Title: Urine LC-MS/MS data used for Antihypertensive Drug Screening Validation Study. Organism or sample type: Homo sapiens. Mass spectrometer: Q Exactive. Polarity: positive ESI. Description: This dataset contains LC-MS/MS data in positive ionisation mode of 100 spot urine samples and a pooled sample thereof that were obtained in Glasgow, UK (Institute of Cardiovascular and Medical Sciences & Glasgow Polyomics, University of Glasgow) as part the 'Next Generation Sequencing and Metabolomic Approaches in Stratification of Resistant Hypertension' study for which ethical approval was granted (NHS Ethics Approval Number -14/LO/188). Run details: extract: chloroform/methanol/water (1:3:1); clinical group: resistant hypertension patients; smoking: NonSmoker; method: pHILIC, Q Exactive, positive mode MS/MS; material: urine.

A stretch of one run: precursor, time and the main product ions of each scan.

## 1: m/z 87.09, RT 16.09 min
53.039, 126; 58.066, 82; 70.065, 1000; 87.092, 161

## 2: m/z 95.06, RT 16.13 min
53.998, 956; 54.034, 372; 58.056, 56; 68.050, 119; 95.060, 1000

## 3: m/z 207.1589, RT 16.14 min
55.054, 85; 57.070, 345; 89.060, 1000; 101.096, 102; 107.070, 53; 133.086, 97; 143.029, 55; 151.098, 57

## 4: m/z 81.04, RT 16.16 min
53.998, 238; 54.034, 1000; 62.048, 48

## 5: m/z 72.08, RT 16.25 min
55.055, 307; 56.050, 26; 57.057, 156; 72.081, 1000

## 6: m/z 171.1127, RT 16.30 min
55.054, 47; 57.058, 97; 72.045, 302; 84.081, 90; 89.071, 112; 108.080, 94; 111.092, 108; 125.108, 1000; 171.113, 732

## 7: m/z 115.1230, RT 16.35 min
55.054, 365; 57.057, 66; 72.081, 1000; 74.096, 146; 98.096, 49; 115.123, 51

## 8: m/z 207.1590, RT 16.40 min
55.055, 128; 57.070, 484; 85.094, 51; 89.059, 1000; 101.096, 116; 116.062, 60; 133.086, 127

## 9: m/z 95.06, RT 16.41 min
53.998, 849; 54.034, 302; 68.049, 142; 84.887, 50; 95.060, 1000

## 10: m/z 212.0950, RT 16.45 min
53.002, 19; 58.065, 173; 59.050, 32; 70.065, 18; 72.081, 115; 88.075, 33; 90.091, 97; 123.011, 129; 168.068, 39; 212.096, 1000

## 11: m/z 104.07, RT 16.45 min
58.066, 482; 60.081, 1000; 62.982, 51; 104.070, 74

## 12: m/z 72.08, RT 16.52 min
55.055, 381; 57.058, 194; 72.081, 1000

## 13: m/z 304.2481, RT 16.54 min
53.003, 61; 55.055, 124; 69.070, 725; 111.116, 1000; 199.169, 124

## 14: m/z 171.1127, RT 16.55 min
55.054, 105; 57.058, 103; 72.044, 257; 84.081, 93; 89.071, 141; 108.080, 129; 111.092, 94; 125.107, 1000; 171.113, 862

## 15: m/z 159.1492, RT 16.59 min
55.054, 283; 60.081, 190; 72.044, 46; 72.080, 89; 83.049, 1000; 100.075, 826; 159.149, 356

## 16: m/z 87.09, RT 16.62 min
53.039, 142; 58.066, 70; 70.065, 1000; 87.092, 161

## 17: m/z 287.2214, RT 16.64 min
53.003, 54; 55.055, 117; 69.070, 1000; 111.117, 964

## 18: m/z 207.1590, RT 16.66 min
55.055, 205; 57.070, 329; 89.059, 1000; 101.096, 71; 133.086, 109; 151.098, 94

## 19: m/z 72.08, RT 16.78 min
55.055, 306; 56.050, 23; 57.057, 178; 72.081, 1000

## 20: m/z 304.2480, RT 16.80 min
53.002, 61; 55.054, 115; 69.070, 808; 111.116, 1000; 199.168, 117

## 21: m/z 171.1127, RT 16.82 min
55.055, 47; 57.058, 85; 72.044, 305; 84.081, 80; 89.071, 184; 100.112, 45; 108.080, 50; 111.092, 204; 125.108, 1000; 171.113, 811

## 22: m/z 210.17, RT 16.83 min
59.049, 1000; 117.090, 227; 128.954, 297; 193.145, 55

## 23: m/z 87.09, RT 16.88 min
53.039, 114; 58.066, 62; 70.065, 1000; 87.092, 147

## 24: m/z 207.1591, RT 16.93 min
55.055, 86; 57.070, 340; 73.065, 52; 89.060, 1000; 101.096, 101; 109.134, 52; 133.086, 222; 151.096, 96

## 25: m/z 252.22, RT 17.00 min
84.081, 1000; 98.984, 414; 130.086, 451; 131.944, 50

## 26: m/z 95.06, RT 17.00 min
53.998, 629; 54.034, 281; 68.050, 202; 95.060, 1000

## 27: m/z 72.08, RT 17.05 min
55.055, 344; 56.050, 15; 57.058, 182; 72.081, 1000

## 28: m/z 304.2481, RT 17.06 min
53.002, 49; 55.054, 117; 69.070, 784; 111.116, 1000; 199.168, 130

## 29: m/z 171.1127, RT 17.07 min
55.054, 130; 57.058, 100; 72.045, 261; 83.086, 44; 84.081, 118; 89.071, 140; 108.080, 84; 111.092, 176; 125.108, 1000; 171.113, 816

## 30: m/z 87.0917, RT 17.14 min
53.039, 130; 58.065, 65; 70.065, 1000; 87.092, 155

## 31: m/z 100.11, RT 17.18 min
55.055, 351; 72.081, 303; 73.950, 31; 83.086, 49; 100.112, 1000

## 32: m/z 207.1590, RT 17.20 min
55.055, 96; 57.070, 436; 73.950, 44; 83.086, 58; 89.060, 1000; 101.096, 71; 133.086, 128; 151.096, 69; 186.146, 59

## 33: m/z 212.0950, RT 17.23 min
53.002, 15; 58.065, 155; 59.050, 26; 72.081, 109; 88.076, 37; 90.091, 84; 123.011, 120; 141.021, 16; 168.068, 38; 212.096, 1000

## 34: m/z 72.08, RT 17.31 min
55.055, 344; 57.057, 191; 72.081, 1000

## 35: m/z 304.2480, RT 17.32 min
53.002, 49; 55.054, 109; 69.070, 724; 111.116, 1000; 199.168, 120

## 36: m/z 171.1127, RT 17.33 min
55.055, 89; 57.058, 45; 72.045, 278; 84.081, 50; 89.071, 128; 108.080, 47; 111.092, 172; 125.108, 1000; 171.113, 966

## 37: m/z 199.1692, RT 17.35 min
53.003, 86; 55.055, 152; 69.070, 1000; 111.116, 716

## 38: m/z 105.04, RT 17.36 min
61.085, 945; 70.065, 1000; 70.980, 366; 88.076, 501

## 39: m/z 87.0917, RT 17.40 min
53.039, 108; 58.066, 52; 70.065, 1000; 87.092, 142

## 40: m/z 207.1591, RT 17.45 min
55.055, 162; 57.070, 376; 89.059, 1000; 101.096, 112; 107.070, 48; 130.829, 40; 133.086, 96; 151.096, 63; 165.115, 54

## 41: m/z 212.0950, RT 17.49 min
53.002, 22; 58.065, 166; 59.049, 26; 72.081, 111; 88.075, 38; 90.091, 84; 123.011, 142; 141.021, 15; 168.068, 50; 212.096, 1000

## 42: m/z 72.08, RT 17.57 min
55.055, 333; 56.050, 29; 57.057, 181; 72.081, 1000

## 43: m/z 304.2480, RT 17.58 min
53.002, 58; 55.054, 116; 69.070, 739; 111.116, 1000; 199.168, 131

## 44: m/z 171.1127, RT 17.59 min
55.055, 55; 57.057, 96; 72.045, 250; 84.080, 85; 89.071, 107; 108.080, 123; 111.092, 134; 125.108, 1000; 171.113, 796

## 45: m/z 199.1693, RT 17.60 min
53.002, 75; 55.054, 170; 69.070, 1000; 83.085, 50; 111.116, 689

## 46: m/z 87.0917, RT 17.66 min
53.039, 125; 58.066, 67; 70.065, 1000; 87.092, 162

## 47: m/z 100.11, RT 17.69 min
55.055, 404; 66.919, 29; 72.081, 315; 83.085, 141; 100.112, 1000

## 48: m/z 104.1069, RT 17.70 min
58.066, 132; 59.073, 16; 60.081, 313; 62.982, 27; 104.107, 1000

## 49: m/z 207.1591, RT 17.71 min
55.055, 205; 57.070, 285; 66.096, 44; 89.060, 1000; 101.096, 129; 133.086, 125; 145.122, 65; 151.096, 66

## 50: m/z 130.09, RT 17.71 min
57.070, 93; 60.056, 134; 71.061, 114; 84.081, 1000; 130.087, 108

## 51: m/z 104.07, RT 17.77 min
58.065, 543; 60.081, 1000; 62.982, 80; 91.932, 54; 104.071, 95

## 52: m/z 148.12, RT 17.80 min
57.053, 42; 62.982, 147; 64.927, 140; 84.081, 262; 85.084, 1000; 124.967, 54; 131.090, 263

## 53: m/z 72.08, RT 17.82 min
55.055, 296; 57.057, 184; 72.081, 1000

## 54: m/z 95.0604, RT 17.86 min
53.998, 605; 54.034, 332; 68.050, 92; 83.897, 60; 95.060, 1000

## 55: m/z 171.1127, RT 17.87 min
55.055, 81; 57.058, 83; 72.045, 273; 84.081, 176; 89.071, 114; 108.080, 114; 111.092, 122; 125.108, 1000; 130.087, 87; 171.113, 805

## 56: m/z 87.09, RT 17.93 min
53.039, 118; 58.066, 59; 70.065, 1000; 87.092, 158

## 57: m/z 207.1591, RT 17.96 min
55.055, 130; 57.070, 396; 89.060, 1000; 101.095, 190; 107.070, 56; 109.981, 51; 129.858, 59; 133.086, 79; 151.096, 114

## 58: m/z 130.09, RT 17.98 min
71.061, 44; 84.081, 1000; 130.087, 167

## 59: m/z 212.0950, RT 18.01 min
53.002, 20; 58.065, 174; 59.049, 34; 70.065, 17; 72.081, 113; 88.075, 39; 90.091, 94; 123.011, 141; 168.068, 48; 212.096, 1000

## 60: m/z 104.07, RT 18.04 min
58.066, 805; 60.081, 1000; 62.982, 183; 74.996, 108; 104.071, 157

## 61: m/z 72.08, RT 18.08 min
55.055, 328; 56.050, 13; 57.057, 179; 72.081, 1000

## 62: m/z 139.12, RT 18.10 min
56.965, 1000; 70.065, 110; 98.096, 124; 111.092, 137; 139.123, 891

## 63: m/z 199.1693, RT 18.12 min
53.002, 84; 55.054, 186; 69.070, 1000; 111.116, 664

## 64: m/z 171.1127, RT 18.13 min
55.054, 114; 57.058, 53; 72.044, 307; 84.081, 48; 89.071, 141; 108.080, 156; 111.092, 158; 125.108, 1000; 171.113, 830

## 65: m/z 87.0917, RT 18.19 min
53.039, 110; 58.066, 59; 70.065, 1000; 87.092, 159

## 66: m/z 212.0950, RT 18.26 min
53.002, 20; 58.065, 154; 59.049, 28; 72.081, 110; 88.075, 35; 90.091, 83; 123.011, 123; 141.023, 13; 168.069, 41; 212.096, 1000

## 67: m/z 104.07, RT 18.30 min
53.979, 134; 58.065, 1000; 60.081, 742; 62.982, 137; 104.070, 247

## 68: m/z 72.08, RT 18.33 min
55.055, 328; 56.050, 23; 57.057, 177; 72.081, 1000

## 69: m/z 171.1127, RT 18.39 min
55.055, 44; 57.058, 42; 72.044, 257; 84.081, 41; 89.071, 108; 108.082, 73; 111.092, 140; 125.107, 1000; 171.113, 770

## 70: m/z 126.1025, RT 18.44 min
68.050, 177; 97.076, 65; 109.076, 1000; 126.102, 187

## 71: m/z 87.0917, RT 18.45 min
53.039, 131; 58.066, 70; 70.065, 1000; 87.092, 142

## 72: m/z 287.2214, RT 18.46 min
53.003, 43; 55.054, 154; 69.070, 944; 111.116, 1000

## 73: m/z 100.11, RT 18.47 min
55.055, 375; 72.081, 338; 83.086, 76; 100.112, 1000

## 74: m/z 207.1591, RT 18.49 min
55.054, 91; 57.070, 430; 71.033, 41; 89.060, 1000; 101.096, 103; 133.086, 91; 151.096, 56; 207.159, 54

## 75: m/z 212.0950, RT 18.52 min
53.002, 17; 58.065, 148; 59.049, 26; 70.065, 8; 72.081, 109; 88.075, 36; 90.091, 73; 123.011, 119; 168.068, 38; 212.096, 1000

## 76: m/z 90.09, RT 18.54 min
55.054, 65; 70.065, 110; 72.081, 1000; 73.084, 67; 90.091, 451

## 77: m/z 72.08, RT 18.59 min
55.055, 360; 56.050, 25; 57.057, 162; 72.081, 1000

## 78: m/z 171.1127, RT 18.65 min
55.054, 47; 57.057, 93; 72.045, 260; 83.085, 75; 84.081, 74; 89.071, 123; 108.080, 103; 111.092, 171; 125.108, 1000; 171.113, 723

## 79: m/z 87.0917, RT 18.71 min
53.039, 121; 58.066, 68; 70.065, 1000; 87.092, 156

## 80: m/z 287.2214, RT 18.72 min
53.003, 54; 55.055, 165; 69.070, 845; 111.116, 1000

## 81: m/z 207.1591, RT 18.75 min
55.054, 191; 57.070, 308; 89.060, 1000; 101.096, 117; 111.895, 44; 133.086, 70; 151.096, 83

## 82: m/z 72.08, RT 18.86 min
55.055, 289; 56.050, 27; 57.058, 172; 72.081, 1000

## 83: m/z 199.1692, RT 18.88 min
53.002, 95; 55.054, 155; 69.070, 1000; 83.086, 41; 111.116, 723

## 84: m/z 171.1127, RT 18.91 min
55.055, 104; 57.057, 52; 72.045, 261; 84.081, 95; 89.071, 143; 108.080, 86; 111.092, 199; 125.108, 1000; 171.113, 723

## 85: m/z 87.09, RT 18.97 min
53.039, 112; 58.065, 60; 70.065, 1000; 87.092, 145

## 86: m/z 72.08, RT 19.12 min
55.055, 327; 56.050, 14; 57.058, 162; 72.081, 1000

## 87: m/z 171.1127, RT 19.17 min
55.055, 87; 72.045, 301; 83.086, 49; 89.071, 114; 108.080, 115; 111.092, 191; 125.108, 1000; 171.113, 900

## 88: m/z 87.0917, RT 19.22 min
53.039, 144; 58.066, 81; 70.065, 1000; 87.092, 150

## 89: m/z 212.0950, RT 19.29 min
53.002, 26; 58.065, 149; 59.049, 21; 70.065, 7; 72.081, 102; 88.076, 38; 90.091, 81; 123.011, 126; 168.068, 39; 212.096, 1000

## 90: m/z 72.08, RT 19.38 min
55.055, 373; 56.050, 29; 57.057, 181; 72.081, 1000

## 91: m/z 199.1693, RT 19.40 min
53.002, 95; 55.054, 163; 69.070, 1000; 111.116, 693

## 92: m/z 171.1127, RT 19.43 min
55.055, 92; 57.057, 96; 72.045, 267; 89.071, 76; 108.080, 92; 111.092, 155; 125.107, 1000; 171.113, 827

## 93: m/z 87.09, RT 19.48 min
53.039, 107; 58.066, 64; 70.065, 1000; 87.092, 141

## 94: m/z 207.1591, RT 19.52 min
50.906, 42; 55.055, 135; 57.070, 448; 77.073, 57; 83.085, 57; 89.059, 1000; 101.096, 128; 133.086, 269; 151.096, 119; 165.115, 51

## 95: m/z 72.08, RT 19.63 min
53.039, 14; 55.055, 320; 56.050, 17; 57.057, 176; 72.081, 1000

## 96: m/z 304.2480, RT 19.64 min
53.002, 55; 55.054, 125; 69.070, 724; 111.116, 1000; 199.168, 109

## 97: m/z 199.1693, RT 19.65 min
53.002, 91; 55.055, 160; 69.070, 1000; 111.116, 667

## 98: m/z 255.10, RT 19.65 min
80.049, 112; 106.028, 79; 123.055, 1000; 196.117, 46

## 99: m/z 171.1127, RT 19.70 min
55.054, 66; 57.057, 44; 72.044, 203; 84.081, 86; 89.071, 88; 108.080, 74; 111.092, 126; 125.108, 1000; 171.113, 720

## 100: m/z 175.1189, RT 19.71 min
60.056, 186; 70.065, 1000; 84.081, 44; 116.071, 177; 175.119, 283
